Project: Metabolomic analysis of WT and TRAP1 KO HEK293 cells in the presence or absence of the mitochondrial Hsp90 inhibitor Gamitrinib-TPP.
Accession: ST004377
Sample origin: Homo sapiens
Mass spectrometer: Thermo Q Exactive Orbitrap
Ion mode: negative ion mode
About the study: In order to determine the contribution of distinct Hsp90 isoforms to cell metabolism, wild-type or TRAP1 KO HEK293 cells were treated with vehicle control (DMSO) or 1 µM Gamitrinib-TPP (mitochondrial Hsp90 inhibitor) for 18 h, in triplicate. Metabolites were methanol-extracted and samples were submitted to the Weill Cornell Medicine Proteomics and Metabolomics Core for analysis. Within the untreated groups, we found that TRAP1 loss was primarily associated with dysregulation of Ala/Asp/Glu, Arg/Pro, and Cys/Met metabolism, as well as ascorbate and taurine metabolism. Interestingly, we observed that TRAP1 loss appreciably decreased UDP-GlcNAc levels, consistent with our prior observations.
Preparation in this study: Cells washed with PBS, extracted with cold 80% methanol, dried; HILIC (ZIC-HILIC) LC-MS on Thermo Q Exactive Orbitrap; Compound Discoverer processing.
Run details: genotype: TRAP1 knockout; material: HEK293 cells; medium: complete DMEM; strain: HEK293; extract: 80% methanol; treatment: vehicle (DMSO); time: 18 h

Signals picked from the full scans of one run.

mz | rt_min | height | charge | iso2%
148.025 | 20.80 | 2.4e4 | - | -
103.004 | 20.82 | 2.5e5 | 1 | -
96.970 | 20.82 | 1.7e5 | - | -
72.993 | 20.82 | 1.3e5 | 1 | -
94.981 | 20.82 | 1.2e5 | - | -
102.020 | 20.82 | 8.9e4 | - | -
119.035 | 20.82 | 8.8e4 | - | -
87.009 | 20.82 | 7.1e4 | 1 | -
85.004 | 20.82 | 5.5e4 | - | -
132.030 | 20.82 | 5.4e4 | - | -
84.009 | 20.82 | 5.3e4 | - | -
86.025 | 20.82 | 5.1e4 | - | -
111.020 | 20.82 | 5.1e4 | - | -
116.036 | 20.82 | 4.8e4 | - | -
89.025 | 20.82 | 4.3e4 | - | -
118.999 | 20.82 | 4.1e4 | - | -
130.015 | 20.82 | 4.1e4 | - | -
90.020 | 20.82 | 3.5e4 | - | -
99.007 | 20.82 | 3.3e4 | - | -
118.015 | 20.82 | 3.3e4 | - | -
74.025 | 20.82 | 3.1e4 | - | -
156.031 | 20.82 | 3.0e4 | - | -
99.020 | 20.85 | 7.5e4 | - | -
100.004 | 20.85 | 5.5e4 | - | -
97.041 | 20.85 | 5.2e4 | - | -
95.025 | 20.85 | 3.9e4 | - | -
107.025 | 20.85 | 3.6e4 | - | -
92.026 | 20.85 | 3.2e4 | - | -
122.036 | 20.85 | 2.6e4 | - | -
108.021 | 20.85 | 2.4e4 | - | -
194.906 | 20.89 | 2.2e5 | - | -
235.954 | 20.89 | 3.7e4 | - | -
173.958 | 20.89 | 3.5e4 | 1 | -
216.929 | 20.89 | 2.8e4 | - | -
154.948 | 20.89 | 2.5e4 | - | -
99.006 | 20.94 | 4.4e4 | - | -
95.025 | 20.94 | 2.7e4 | - | -
103.004 | 20.98 | 1.9e5 | 1 | -
72.993 | 20.98 | 1.3e5 | - | -
88.988 | 20.98 | 9.0e4 | - | -
96.009 | 20.98 | 7.1e4 | - | -
84.009 | 20.98 | 6.7e4 | - | -
112.004 | 20.98 | 6.3e4 | - | -
100.004 | 20.98 | 5.4e4 | - | -
103.999 | 20.98 | 4.1e4 | - | -
83.025 | 21.03 | 2.2e5 | - | -
114.020 | 21.03 | 1.0e5 | 1 | -
349.979 | 21.03 | 7.5e4 | 1 | -
84.009 | 21.03 | 7.4e4 | - | -
196.985 | 21.03 | 7.4e4 | - | -
89.043 | 21.03 | 4.7e4 | - | -
116.929 | 21.05 | 2.0e5 | - | -
165.986 | 21.05 | 1.4e5 | 1 | -
174.947 | 21.05 | 1.3e5 | - | -
255.233 | 21.05 | 1.3e5 | - | -
283.265 | 21.05 | 1.2e5 | - | -
168.989 | 21.05 | 1.2e5 | - | -
146.966 | 21.05 | 1.2e5 | - | -
166.994 | 21.05 | 1.1e5 | - | -
182.964 | 21.05 | 8.8e4 | 1 | 38
178.973 | 21.05 | 6.4e4 | - | -
232.925 | 21.05 | 6.4e4 | - | -
217.003 | 21.05 | 6.3e4 | - | -
232.979 | 21.05 | 6.1e4 | - | -
176.984 | 21.05 | 5.3e4 | - | -
125.036 | 21.05 | 5.1e4 | - | -
137.036 | 21.05 | 4.8e4 | 1 | -
173.958 | 21.05 | 4.5e4 | - | -
216.929 | 21.05 | 4.2e4 | - | -
194.947 | 21.05 | 3.9e4 | - | -
252.925 | 21.05 | 3.6e4 | - | -
154.948 | 21.05 | 3.6e4 | - | -
134.036 | 21.05 | 3.3e4 | - | -
174.955 | 21.05 | 3.3e4 | - | -
239.060 | 21.05 | 2.8e4 | - | -
313.079 | 21.05 | 2.8e4 | 1 | -
201.026 | 21.05 | 2.8e4 | - | -
227.015 | 21.05 | 2.7e4 | - | -
152.047 | 21.05 | 2.5e4 | - | -
119.035 | 21.10 | 2.5e5 | 1 | -
242.986 | 21.10 | 1.6e5 | - | -
88.004 | 21.10 | 1.0e5 | - | -
89.025 | 21.10 | 9.0e4 | - | -
102.020 | 21.10 | 7.7e4 | - | -
97.041 | 21.10 | 6.5e4 | - | -
87.009 | 21.10 | 6.2e4 | - | -
86.025 | 21.10 | 5.6e4 | - | -
195.906 | 21.10 | 5.3e4 | - | -
244.983 | 21.10 | 5.2e4 | - | -
113.036 | 21.10 | 4.8e4 | - | -
107.025 | 21.10 | 3.9e4 | - | -
100.986 | 21.10 | 3.7e4 | - | -
112.999 | 21.10 | 3.4e4 | - | -
74.025 | 21.10 | 3.2e4 | - | -
122.036 | 21.10 | 2.9e4 | - | -
108.021 | 21.10 | 2.8e4 | - | -
156.002 | 21.10 | 2.8e4 | - | -
78.959 | 21.10 | 2.6e4 | - | -
194.906 | 21.12 | 3.0e5 | - | -
111.020 | 21.12 | 5.3e4 | - | -
